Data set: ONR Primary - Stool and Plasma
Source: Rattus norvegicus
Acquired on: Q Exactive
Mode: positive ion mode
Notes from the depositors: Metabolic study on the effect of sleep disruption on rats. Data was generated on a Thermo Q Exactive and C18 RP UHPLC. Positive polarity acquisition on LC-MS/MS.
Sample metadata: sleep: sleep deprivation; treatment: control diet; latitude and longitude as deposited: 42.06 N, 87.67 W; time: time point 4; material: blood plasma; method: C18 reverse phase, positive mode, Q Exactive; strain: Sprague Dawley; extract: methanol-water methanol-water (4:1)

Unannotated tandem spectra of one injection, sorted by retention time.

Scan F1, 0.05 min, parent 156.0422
s (30-100%) | 72.9379, 113.9641, 131.9745, 156.0422
m (5-30%) | 74.0971, 74.9383, 90.9483, 114.9652, 115.9644, 130.0629, 133.9751
w (0-5%) | 67.0220, 70.0278, 73.9384, 96.9683, 108.9587, 132.9765

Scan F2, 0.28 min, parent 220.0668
s (30-100%) | 159.0506, 177.0611, 220.0669
m (5-30%) | 62.9825, 80.9485, 82.9454, 87.9775, 104.9927, 162.0502, 178.0647, 203.0393
w (0-5%) | 86.9937, 160.0354, 160.0546, 162.0140

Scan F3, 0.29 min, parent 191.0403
s (30-100%) | 191.0404
m (5-30%) | 62.9825, 173.0298
w (0-5%) | 71.9827, 132.9875, 134.0189, 174.0138, 174.0327, 174.9979

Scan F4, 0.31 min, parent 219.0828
s (30-100%) | 159.0506, 177.0611, 219.0833
m (5-30%) | 62.9825, 82.9456, 86.9936, 87.9776, 162.0499, 203.0405
w (0-5%) | 80.9485, 84.0450, 97.0292, 160.0542, 162.0136, 202.0566

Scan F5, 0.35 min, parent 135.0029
s (30-100%) | 91.0548, 119.0495
m (5-30%) | 135.0030
w (0-5%) | 62.9825, 89.0226, 107.0496, 109.0653, 118.0655

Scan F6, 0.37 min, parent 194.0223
s (30-100%) | 135.0443, 194.0223
m (5-30%) | 58.0659, 135.0032
w (0-5%) | 107.0495, 118.0866, 135.0914, 163.0526

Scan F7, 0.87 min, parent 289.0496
s (30-100%) | 261.0549, 279.0663
m (5-30%) | 56.9655, 108.0574, 174.0235, 192.0342, 217.0654, 235.0759, 256.0542

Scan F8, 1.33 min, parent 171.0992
s (30-100%) | 130.9664, 148.9771
m (5-30%) | 53.0411, 72.0453, 89.0715, 89.9404, 107.9509, 125.9610, 148.0195, 159.0399, 171.0989
w (0-5%) | 59.0413, 60.0825

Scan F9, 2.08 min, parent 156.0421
s (30-100%) | 72.9378, 113.9640, 131.9745, 156.0421
m (5-30%) | 73.9382, 74.0972, 74.9381, 90.9481, 114.9663, 115.9644, 130.0631, 133.9745
w (0-5%) | 78.0347, 108.9585, 110.0715, 132.9768, 149.1903

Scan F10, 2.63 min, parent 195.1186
s (30-100%) | 135.0442, 195.1191
m (5-30%) | 58.0659, 84.9601, 113.9640, 131.9742, 136.0475
w (0-5%) | 90.9482, 91.9068, 93.0597, 107.0492, 165.1799

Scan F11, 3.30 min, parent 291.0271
s (30-100%) | 291.0273
m (5-30%) | 101.8633, 125.9360, 188.0811, 211.0706

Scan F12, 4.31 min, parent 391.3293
s (30-100%) | 391.3298
m (5-30%) | 107.9194, 109.1219, 139.9469, 149.0235, 252.0234, 343.2350, 380.8304

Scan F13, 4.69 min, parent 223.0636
s (30-100%) | 176.9809, 199.9967, 223.0629
m (5-30%) | 56.9657, 67.9758, 219.0895

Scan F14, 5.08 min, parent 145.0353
s (30-100%) | 122.0195
m (5-30%) | 84.9603, 97.0080, 121.9665
w (0-5%) | 102.9709, 145.0353

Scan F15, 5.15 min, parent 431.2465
s (30-100%) | 413.2353, 431.2460
m (5-30%) | 83.6919, 91.9045, 134.7555, 138.3964
w (0-5%) | 54.5731, 90.2810, 93.8390, 164.6137

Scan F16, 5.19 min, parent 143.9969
s (30-100%) | 84.9603, 122.0195
m (5-30%) | 56.9656, 79.0185, 88.0237, 97.0082, 102.9708, 120.0238, 120.9810, 121.9664
w (0-5%) | 62.9299, 70.0134, 104.0090, 134.0126

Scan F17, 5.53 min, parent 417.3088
s (30-100%) | 417.3091
m (5-30%) | 119.0858, 120.0889
w (0-5%) | 82.9636, 89.9436, 94.0536, 124.0835, 132.0209, 230.8669, 334.6752

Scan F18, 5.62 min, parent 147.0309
s (30-100%) | 124.0151
m (5-30%) | 97.0080, 122.0195, 123.9647, 130.0290, 142.0255, 147.0309
w (0-5%) | 64.9281, 102.9897

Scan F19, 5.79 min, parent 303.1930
s (30-100%) | 285.1826, 303.1927
m (5-30%) | 57.0707, 70.0659, 160.8896, 217.0760

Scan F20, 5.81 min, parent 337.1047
s (30-100%) | 337.1042
w (0-5%) | 76.0650, 79.0681, 81.0917

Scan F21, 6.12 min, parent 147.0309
s (30-100%) | 123.9646, 124.0152
m (5-30%) | 64.9280, 97.0083, 119.0858, 122.0197, 130.0288, 142.0255
w (0-5%) | 56.9655, 83.9118, 91.0548, 105.9545, 119.0496, 147.0308

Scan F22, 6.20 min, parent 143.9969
s (30-100%) | 79.0185, 84.9603, 88.0238, 121.9664, 122.0195
m (5-30%) | 56.9656, 62.9299, 97.0079, 97.0290, 102.9707, 103.9558, 120.9654, 120.9810
w (0-5%) | 70.0133, 72.0812, 81.0150, 91.0277, 97.9925, 100.1125, 116.0021, 120.0236, 134.0127

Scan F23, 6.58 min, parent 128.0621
s (30-100%) | 128.0624
m (5-30%) | 54.8954, 59.9310, 75.9136, 81.0705, 82.0657, 83.0865, 85.0075, 86.0606, 86.9647, 118.9677

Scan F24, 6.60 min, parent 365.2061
s (30-100%) | 365.2064
m (5-30%) | 62.9826, 253.0812, 347.1967
w (0-5%) | 116.9927, 123.8512, 172.0473, 225.0862, 279.7278, 299.3289

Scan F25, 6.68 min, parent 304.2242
s (30-100%) | 304.2245
m (5-30%) | 90.9771, 91.0549, 91.9044, 135.0805, 152.0307

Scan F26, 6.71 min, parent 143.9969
s (30-100%) | 79.0185, 84.9603, 88.0237, 121.9664, 122.0195
m (5-30%) | 56.9656, 62.9298, 70.0137, 102.9708, 103.9563, 120.9652, 120.9816
w (0-5%) | 100.1130, 116.0022, 116.9719, 134.0130

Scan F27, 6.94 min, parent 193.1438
s (30-100%) | 58.0659, 135.0441
m (5-30%) | 81.0192, 94.0269, 111.9686, 129.9791, 133.0652, 167.1426, 168.8943

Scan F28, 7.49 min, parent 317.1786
s (30-100%) | 317.1784
m (5-30%) | 56.9656
w (0-5%) | 110.8494, 129.8710, 146.9964

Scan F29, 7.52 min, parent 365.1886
s (30-100%) | 301.1456, 319.1563
m (5-30%) | 66.0090, 79.0207, 90.9485, 166.2083, 179.0239, 196.9815, 279.1064, 281.1196, 299.1304, 337.1678, 342.1718

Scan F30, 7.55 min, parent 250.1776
s (30-100%) | 250.1775
m (5-30%) | 62.2704, 66.8578, 71.3781, 74.2481, 76.1088, 103.7551, 136.0042
w (0-5%) | 51.3763

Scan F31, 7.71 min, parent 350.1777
s (30-100%) | 307.1353, 309.1512, 327.1620
m (5-30%) | 66.9893, 305.1191, 310.1517, 325.1472, 328.1647, 350.1784

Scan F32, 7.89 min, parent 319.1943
s (30-100%) | 319.1946
m (5-30%) | 56.9656, 106.9651, 214.1881, 237.1210

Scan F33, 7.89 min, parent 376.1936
s (30-100%) | 335.1668
m (5-30%) | 331.1351, 333.1509, 336.1705
w (0-5%) | 243.0689, 255.0670, 332.1393, 334.1610, 351.1624, 353.1772

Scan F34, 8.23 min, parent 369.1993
s (30-100%) | 301.2115
m (5-30%) | 81.9177, 90.9772, 162.8880, 173.1913, 302.2152

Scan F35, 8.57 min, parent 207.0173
s (30-100%) | 115.9644, 133.9747
m (5-30%) | 80.9484, 156.9907, 165.1133, 165.9911, 184.0017
w (0-5%) | 83.0612, 116.9720, 124.0873, 148.0872, 166.0979, 183.9865

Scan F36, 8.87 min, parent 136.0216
s (30-100%) | 136.0217
m (5-30%) | 109.0765
w (0-5%) | 51.9826, 55.9351, 69.0889, 93.0700, 94.0657, 94.9004, 116.0752

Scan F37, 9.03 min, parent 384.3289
s (30-100%) | 384.3289
m (5-30%) | 80.9483, 92.0532, 166.0323, 186.0976, 319.0982

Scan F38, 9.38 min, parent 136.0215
s (30-100%) | 136.0216
w (0-5%) | 109.0758

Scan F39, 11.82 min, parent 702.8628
s (30-100%) | 90.9772, 158.9641, 226.9514
m (5-30%) | 362.9270
w (0-5%) | 57.9810, 59.0064, 73.9228, 89.9533, 117.8485, 294.9419, 443.0310, 469.1482
